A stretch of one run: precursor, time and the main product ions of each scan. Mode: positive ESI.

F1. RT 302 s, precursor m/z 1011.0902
464.2827:100 482.2911:89 522.2879:40 999.5948:37 500.2989:31 516.2980:26 465.2819:25 483.2969:24 501.3137:19 1000.5880:19 517.3365:13 498.2846:13 484.2899:12 263.1416:11 1001.5767:11 523.2908:10 517.2992:10 462.2626:9 466.2870:9 459.2159:9 476.2772:8 480.2770:8 518.3325:7 327.2243:7 499.3311:6 187.1064:6 302.1424:6 981.5989:6 1000.4648:6 126.0257:6 523.3292:6 464.2157:6 738.1131:6 1002.5781:5 523.2471:5

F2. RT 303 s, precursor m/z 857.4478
516.2839:100 204.0968:97 464.2834:89 333.1397:78 385.2431:68 446.2230:48 465.2884:39 272.1602:39 133.0571:38 816.4068:33 517.2915:30 243.1318:25 315.1302:22 86.0970:19 334.1372:19 254.1452:18 357.2512:17 205.1015:17 447.2224:16 462.2632:15 522.2694:15 201.0779:14 215.1372:14 488.2823:13 403.1977:13 518.2791:12 187.0672:12 498.2642:12 446.1699:12 386.2474:11 489.2981:10 559.2881:10 417.2079:10 684.3702:10 244.1310:10 613.3099:9

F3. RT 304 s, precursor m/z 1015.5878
464.2814:100 482.2921:49 500.3019:29 517.3287:24 498.2872:22 516.2964:20 480.2797:19 1015.5962:18 465.2808:17 483.2982:15 462.2642:15 1000.6007:14 999.6025:12 501.3074:12 515.3072:9 997.5781:9 499.2967:8 484.2738:8 1012.9542:7 395.2820:7 583.2358:6 522.2661:6 522.3027:6 378.1638:6 524.2809:6 463.2588:5 499.2700:5 486.2801:5 494.2998:5 523.2870:5 500.2409:5 1013.5950:5 187.0505:4

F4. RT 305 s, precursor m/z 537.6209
201.1217:100 136.0754:21 518.2883:16 380.1406:15 229.1168:14 217.0827:13 405.2148:12 502.2798:10 141.1033:10 202.1238:9 129.1033:8 148.0062:8 413.2653:7 277.1507:6 486.2656:6 175.1258:6 484.2504:6 251.1001:6 230.1255:5 86.0967:5 520.2726:5 173.1297:5 217.1292:5 279.0949:5 183.1091:5 218.0872:5 260.1353:5 464.2837:4 201.0851:4 203.0947:4 145.0620:4 183.1576:4 521.2664:4 485.2560:4 392.1924:4

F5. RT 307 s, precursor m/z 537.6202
201.1226:100 136.0743:26 217.0808:14 129.1028:14 229.1198:11 202.1251:10 86.0967:10 279.0971:9 518.2903:8 380.1455:8 148.0030:8 175.1160:7 251.0993:7 207.1088:7 156.1004:6 249.1585:6 405.2077:6 137.0763:5 260.1441:5 141.1030:4

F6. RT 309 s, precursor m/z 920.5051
230.1117:100 301.1497:55 231.1139:23 589.3101:11 215.1373:9 590.3270:9 502.2993:8 302.1498:8 898.5278:7 553.3058:7 464.2834:7 229.1546:6 463.2574:6 503.3003:6 601.2942:6 561.3255:5 571.3101:5 482.2915:5 914.6528:5 498.2975:5 480.2663:5 201.1225:5 879.8165:4 504.3014:4 274.1039:4 441.1963:4 213.0862:4 232.1139:4 88.0385:4 260.1156:4 805.3787:4

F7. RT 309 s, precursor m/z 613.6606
201.1218:100 173.1271:85 217.0834:24 229.1149:18 230.1126:17 215.1357:16 86.0963:13 202.1269:11 380.1427:10 174.1293:10 288.1556:9 475.3158:9 227.1729:9 217.1299:9 263.1364:8 280.1050:8 301.1360:8 136.0770:8 183.1462:8 244.0935:7 129.1070:7 209.1334:7 120.0788:7 355.1537:7 130.0647:7 187.1431:7 493.2199:6 590.2670:6 277.1656:6 538.2809:6 171.1112:6 189.0894:6 213.1546:6 233.1716:6 246.1119:6 480.2737:6

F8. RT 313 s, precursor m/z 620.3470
540.0029:100 477.9875:43 558.0154:33 475.9965:24 393.9688:18 455.9816:18 541.0070:13 413.9796:12 201.1047:11 289.9410:10 331.9528:10 415.9738:10 290.9295:7 353.9521:7 457.9887:6 395.9667:6 373.9642:6 333.9527:5 478.9694:5 159.0903:5 351.9613:5 274.9334:5 120.0822:5 229.1015:5 247.9239:4 493.9984:4

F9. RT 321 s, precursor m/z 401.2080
222.1831:100 280.1740:24 262.1792:17 223.1857:10 281.1693:8 239.1430:8 145.0591:8 139.0223:8 134.0577:7 99.0256:7 204.1741:7 122.0635:6 212.1416:6 206.1895:6 156.0278:5 120.0781:5 246.1869:5 262.1487:5 96.0455:5 105.0690:4 308.1667:4 212.1244:4

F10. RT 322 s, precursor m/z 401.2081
222.1859:100 280.1716:35 223.1877:30 262.1822:25 116.0138:12 308.1647:9 281.1737:8 139.0217:7 222.1386:7 121.1006:6 148.0691:6 252.1771:5 99.0281:5 238.1614:5 239.1469:5 108.0766:5 263.1805:5 110.0730:5 197.0759:4 162.0185:4 206.1968:4 298.1824:4

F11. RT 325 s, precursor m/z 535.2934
184.0712:100 462.2682:35 518.3201:32 235.1067:27 463.2686:23 104.1068:21 480.2747:19 120.0774:16 129.0977:14 263.1041:11 156.0761:11 481.2831:10 147.1120:9 86.0968:9 519.3359:9 228.1259:8 337.2422:7 200.1378:7 229.1189:7 365.1402:7 200.0983:7 498.2929:7 520.2727:7 240.1308:7 175.0865:7 143.0820:7 110.0688:6 227.1068:6 171.1069:6 208.0652:6 236.1049:6 383.3227:5 181.0890:5 130.0867:5 131.0812:5 217.0986:5

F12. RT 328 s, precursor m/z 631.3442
455.3107:100 631.3359:41 456.3120:32 136.0730:15 457.3072:12 129.1011:11 253.1276:10 227.1753:9 230.0804:9 474.3316:9 538.2645:9 159.0897:9 215.1365:9 187.1124:9 185.1225:8 187.1387:8 268.1344:8 282.1463:8 120.0769:8 287.1762:8 121.0828:8 156.0697:8 189.0928:7 352.2000:7 357.3163:7 398.3155:7 104.0563:7 199.0294:7 325.1502:7 473.3225:7 110.0633:7 143.0794:7 382.2248:7 130.0624:7 183.1089:7 199.1054:7

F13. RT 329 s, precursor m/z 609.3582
433.3277:100 109.0987:38 129.1007:34 434.3347:30 269.1894:30 271.2047:29 145.1214:27 253.1943:24 289.2196:23 127.1099:21 184.0650:17 272.2001:17 415.3149:17 120.0798:15 215.1389:15 270.1879:14 113.0595:13 161.1317:13 110.0709:12 159.0929:12 147.1107:12 125.0598:11 86.0960:11 229.1525:11 287.1945:11 97.0643:10 141.0130:10 225.1376:9 133.0978:9 554.2454:9 83.0611:9 397.3018:9 240.1291:9 107.0478:9 157.1325:8 175.1128:8

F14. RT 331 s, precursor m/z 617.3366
201.1246:100 129.1019:83 229.1160:72 226.1584:49 214.1172:43 228.1352:38 402.3317:35 159.0941:33 439.2365:31 217.0846:30 329.1452:30 130.0694:29 260.1351:29 425.2298:28 245.1819:27 199.0217:26 136.0777:25 147.1073:25 493.1327:24 156.0763:24 502.3043:24 173.1221:24 120.0626:23 272.1708:23 274.1932:23 558.2803:23 364.2749:22 381.3106:22 225.1593:22 230.1538:22 581.2591:22 181.1517:21 218.0871:21 102.0564:21 126.0273:21 166.0742:21

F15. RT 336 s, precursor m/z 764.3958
299.1368:100 475.1675:86 476.1758:43 300.1340:33 120.0786:13 136.0768:12 477.1750:10 216.0930:9 156.0788:8 187.1007:7 131.0795:7 159.0898:7 339.1431:7 159.0716:6 413.2453:6 228.1362:6 147.1106:6 413.1937:6 435.7438:6 173.0946:6 229.1466:6 475.1023:5 568.2495:5 229.1069:5 740.3446:5 247.0512:5 215.1017:5 445.1982:5 271.0486:5 113.0659:5 235.1063:5 201.1262:5 246.1602:5 506.3267:5 313.1862:5 659.3654:5

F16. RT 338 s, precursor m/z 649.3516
473.3235:100 474.3263:28 129.1012:22 417.3303:20 201.1204:12 147.1132:12 189.0878:12 649.3544:10 183.1456:10 183.1125:10 258.1118:10 101.0680:9 185.1649:9 173.1307:8 403.2304:8 84.0461:8 142.9394:7 145.1025:7 215.1359:7 276.1508:7 102.0531:7 170.1843:7 141.1048:7 181.1249:7 226.1502:7 342.2112:7 188.0711:7 199.1219:7 185.1209:7 429.2199:7 130.0644:7 240.1244:7 163.0527:7 278.1571:6 415.3141:6 440.1380:6

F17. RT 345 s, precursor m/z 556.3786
556.3773:100 175.1170:60 255.1061:41 272.1339:32 158.0901:24 268.2218:22 238.0858:18 196.0662:18 213.0843:17 211.2025:17 312.1322:13 212.1015:12 157.0725:12 240.2312:10 237.0946:9 112.0852:8 184.0678:8 539.3526:7 129.1073:7 116.0707:7 270.1042:6 87.0538:6 212.2024:5 130.0985:5 172.0721:5 140.0804:5 176.1217:5 230.1096:5 115.0815:5 159.0941:5 554.2539:4 294.1169:4 256.1025:4 538.3722:4 195.0822:4 86.0956:4

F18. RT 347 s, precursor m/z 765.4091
475.1684:100 476.1750:82 299.1363:65 477.1760:28 300.1363:23 159.0909:16 86.0944:9 260.1043:9 201.0875:7 301.1453:7 622.0228:7 187.1209:7 120.0803:7 194.1029:7 136.0714:7 672.3594:6 110.0704:6 585.2556:6 220.0843:6 279.1478:6 308.0824:6 130.0685:5 161.1317:5 175.1137:5 250.1407:5 244.1208:5 431.1640:5 227.1848:5 648.2996:5 207.0860:5 287.1312:5 475.0560:5 166.0796:5 187.0723:5 199.1250:5 155.0791:5

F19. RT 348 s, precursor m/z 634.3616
268.2258:100 175.0698:98 157.0600:56 244.0913:50 331.1227:43 147.0742:38 193.0826:37 337.2498:28 211.2019:26 406.2692:25 129.1008:23 269.2299:22 110.0704:21 355.2615:17 226.0789:16 186.0837:15 245.0776:15 327.2563:15 146.0428:15 198.0834:14 511.3118:14 240.2307:14 102.0561:12 214.0786:12 396.2847:11 424.2862:11 242.1867:11 284.1153:11 87.0965:10 130.1050:10 309.2512:9 493.3157:9 397.2947:9 580.3373:9 84.0426:9 196.0713:9

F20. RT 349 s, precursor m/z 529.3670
529.3666:100 175.1177:60 158.0910:55 245.1204:53 116.0697:30 211.2029:26 130.0623:24 227.1146:22 110.0707:17 319.1778:16 115.0852:13 100.0523:12 268.2275:12 133.0952:12 185.0894:12 302.1484:11 84.0786:10 201.1233:10 95.0854:10 129.0999:10 200.0955:9 220.1254:9 244.1363:9 203.1012:9 246.1238:9 136.0765:9 155.0823:8 174.0146:8 112.0839:8 169.0934:8 293.1467:8 102.0535:8 145.0592:7 183.1446:7 277.1432:7 284.1391:7

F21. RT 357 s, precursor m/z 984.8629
215.1360:100 216.1419:20 215.0986:12 358.1334:9 547.3415:9 286.1723:8 302.0935:7 244.0879:7 229.0801:7 201.1170:7 288.1492:7 317.6581:7 468.3073:6 144.0666:6 345.0919:6 229.1107:6 696.8589:6 319.1867:6 357.1385:6 637.3539:6 709.3632:6 415.1929:6 744.3976:6 229.1510:6 172.0782:5 263.0823:5 756.2102:5 312.1445:5 964.4940:5 211.1454:5 528.4095:5 974.4948:5 966.3206:5 86.0919:5 433.3414:5 486.2279:5

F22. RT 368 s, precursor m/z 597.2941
337.2672:100 338.2730:17 159.1157:11 129.1006:11 183.1094:10 243.2093:10 215.1336:9 481.2169:9 175.1465:8 271.1962:8 110.1026:8 147.1145:8 133.1025:8 77.0391:7 124.0807:7 135.1076:7 157.1305:7 211.1929:6 520.2950:6 232.0948:6 390.2206:6 138.1358:6 253.1875:6 259.2664:6 151.0729:6 256.2165:6 161.1144:5 217.2500:5 367.3323:5 86.0980:5 136.1193:5 400.3211:5 506.3097:5 154.1278:5 365.3212:5 185.1263:5

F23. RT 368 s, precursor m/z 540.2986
184.0697:100 481.2222:71 104.1058:42 146.9788:34 335.2510:20 482.2281:19 186.0830:7 268.2225:7 437.1942:7 357.2373:5 173.1285:4

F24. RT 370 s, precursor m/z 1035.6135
518.3098:100 519.3157:31 184.0697:24 104.1048:12 1035.6021:10 540.2928:9 520.3236:5 494.3009:5 541.2894:5

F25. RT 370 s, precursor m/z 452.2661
311.2487:100 312.2519:30 280.2550:27 155.0057:12 97.1009:8 121.0967:7 135.1141:6 237.2089:6 107.0850:6 149.1299:4

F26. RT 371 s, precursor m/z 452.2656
311.2493:100 312.2525:25 280.2552:22 237.2167:11 109.0980:10 135.1121:8 155.0066:7 281.2542:7 149.1295:6 95.0826:5 84.0877:4 142.0220:4 173.0168:4

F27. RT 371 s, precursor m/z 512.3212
184.0679:100 104.1037:41 124.9978:12 462.2592:11 185.0719:10 136.1167:7 126.1323:5 227.1213:5 145.0568:5 185.0175:5 187.1044:5 201.1195:5 258.1014:5 84.0773:5 225.1756:5 478.2276:4 405.2175:4 203.1742:4 228.1458:4

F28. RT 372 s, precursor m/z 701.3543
701.3577:100 539.3104:7 102.0529:7 540.3080:5 129.0995:5 427.1855:4 359.1697:4 200.1363:4 246.2330:4 104.1060:4 130.1019:4 135.1364:4 171.1092:4 636.2848:4 233.0680:3 199.1746:3 81.0700:3 337.2699:3 264.2245:3 355.2657:3 699.3794:3 129.0704:3 244.1275:3 109.0987:3 539.3737:3 577.2972:3 229.0976:3 365.1096:3 391.2299:3 263.2271:3 360.1823:3 369.9889:3 605.7927:3 176.1456:3 191.0443:3 275.1136:3

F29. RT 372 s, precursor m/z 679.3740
263.2294:100 245.2189:71 337.2690:42 264.2350:27 123.1136:17 179.1757:14 338.2660:14 163.1471:10 95.0839:9 149.1297:9 184.0638:9 137.1307:9 622.0182:8 246.2317:8 145.0473:8 177.1633:7 105.0702:7 135.1123:7 129.0974:7 121.0982:6 190.1616:6 165.1572:6 109.0961:6 155.1378:6 189.1602:6 151.1463:6 355.2724:6 167.1344:6 163.0595:6 457.2279:6 127.0348:5 97.0982:5 122.0582:5 97.0242:5 215.1350:5 86.0957:5

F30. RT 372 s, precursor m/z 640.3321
337.2649:100 188.0876:70 338.2689:31 122.0580:26 165.0871:25 220.0296:24 152.0652:24 206.1010:21 140.0669:19 170.0798:18 461.1954:17 557.3017:13 538.2793:10 556.2863:9 250.0413:9 189.0861:8 166.0980:8 556.3254:8 294.0629:8 339.2711:8 123.1136:7 107.0818:7 586.2934:7 203.1718:7 120.0772:6 187.0579:6 604.3106:6 263.2250:6 169.1254:5 147.1108:5 243.1469:5 93.0609:5 106.0615:5 215.1340:5 94.0642:5 134.0545:5

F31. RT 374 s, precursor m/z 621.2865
539.9913:100 477.9797:48 361.2628:47 558.0000:38 415.9630:22 393.9631:21 283.0106:21 455.9788:18 475.9785:18 351.9536:16 540.9957:16 443.3369:13 155.0025:12 413.9667:12 287.2211:11 337.2661:11 269.2156:11 619.2683:11 119.0844:11 184.0673:11 331.9447:10 329.9505:10 147.1117:10 362.2719:9 619.3671:9 261.0302:9 559.0068:9 93.0694:8 129.0626:8 248.9741:8 414.9484:8 478.9771:8 95.0825:8 309.9454:8 203.1714:7 457.9729:7

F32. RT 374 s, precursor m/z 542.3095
184.0679:100 104.1049:28 146.9765:24 481.2256:19 207.9911:10 482.2250:8 86.0936:8 185.0715:6 335.2441:6 147.1133:6 149.0524:5 457.2116:5 83.0902:4 135.0759:4 156.0752:4 258.1022:4

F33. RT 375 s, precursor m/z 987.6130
494.3096:100 495.3130:25 987.6125:19 184.0684:6 104.1040:6

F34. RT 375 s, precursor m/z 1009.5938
516.2910:100 494.3104:54 104.1045:32 517.2936:27 518.3053:19 457.2185:15 1009.6010:13 495.3094:13 519.3101:6 184.0678:5

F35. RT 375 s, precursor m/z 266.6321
184.0693:100 198.9611:32 216.9718:27 104.1034:20 172.9458:16 162.9445:14 180.9523:13 228.9680:12 136.9290:12 192.9522:10 112.9850:10 105.1092:10 92.0559:9 118.9136:9 190.9669:9 130.9983:9 86.0897:8 154.9372:8 186.0734:7 162.1210:7 104.0831:6 200.9420:6 139.0243:6 148.1156:5 258.0323:5 119.0858:5 149.1313:5 217.0559:5 204.1781:5 210.9664:5 147.1092:5 129.0669:5 134.1041:5 185.0689:5 190.1238:4 214.9590:4

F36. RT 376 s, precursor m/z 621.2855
539.9904:100 477.9743:87 557.9989:43 475.9808:35 155.0061:31 415.9559:26 361.2621:26 455.9791:25 540.9954:25 393.9604:24 98.9827:20 133.1024:18 203.1790:16 331.9381:15 413.9714:15 289.9337:13 395.9502:13 95.0838:12 283.0036:12 147.1138:12 110.0672:11 269.2187:11 351.9532:11 393.9287:10 261.0249:10 457.9717:10 129.0499:9 145.0418:9 291.9293:9 151.1059:8 478.9796:8 176.9893:8 373.9541:8 439.2034:8 171.1001:7 245.9337:7

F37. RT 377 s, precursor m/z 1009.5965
516.2936:100 494.3169:46 517.2924:26 518.3028:23 104.1034:21 337.2623:20 457.2153:18 184.0706:17 494.2610:10 1009.5917:8 495.3253:8 516.1884:7 338.2842:7 478.2860:7 244.0891:7 500.2585:6 495.2682:6 86.0935:6 338.2479:6 461.2189:5 258.1046:5 701.3684:5 204.0804:5 118.0793:5 227.1006:5 304.1523:5 545.2519:5 143.1097:5 522.2709:4 131.1151:4 357.1108:4

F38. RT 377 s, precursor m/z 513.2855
457.2205:100 104.1032:40 146.9771:8 458.2251:7 337.2606:6 311.2465:5 476.2968:4

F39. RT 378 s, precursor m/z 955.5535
337.2646:100 478.2823:31 338.2667:24 479.2830:10

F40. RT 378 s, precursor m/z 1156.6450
337.2632:100 478.2787:94 479.2819:29 338.2672:25

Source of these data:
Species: Mus musculus
Mass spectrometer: maXis
Preparation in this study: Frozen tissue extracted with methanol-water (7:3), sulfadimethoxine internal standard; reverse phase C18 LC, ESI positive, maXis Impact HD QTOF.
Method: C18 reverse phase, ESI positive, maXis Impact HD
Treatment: gavage of Taurocholic acid
Extract: methanol-water (7:3)
Health: healthy
Background: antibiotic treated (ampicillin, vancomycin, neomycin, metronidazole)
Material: duodenum
Project: Antibiotic Mice All Tissue
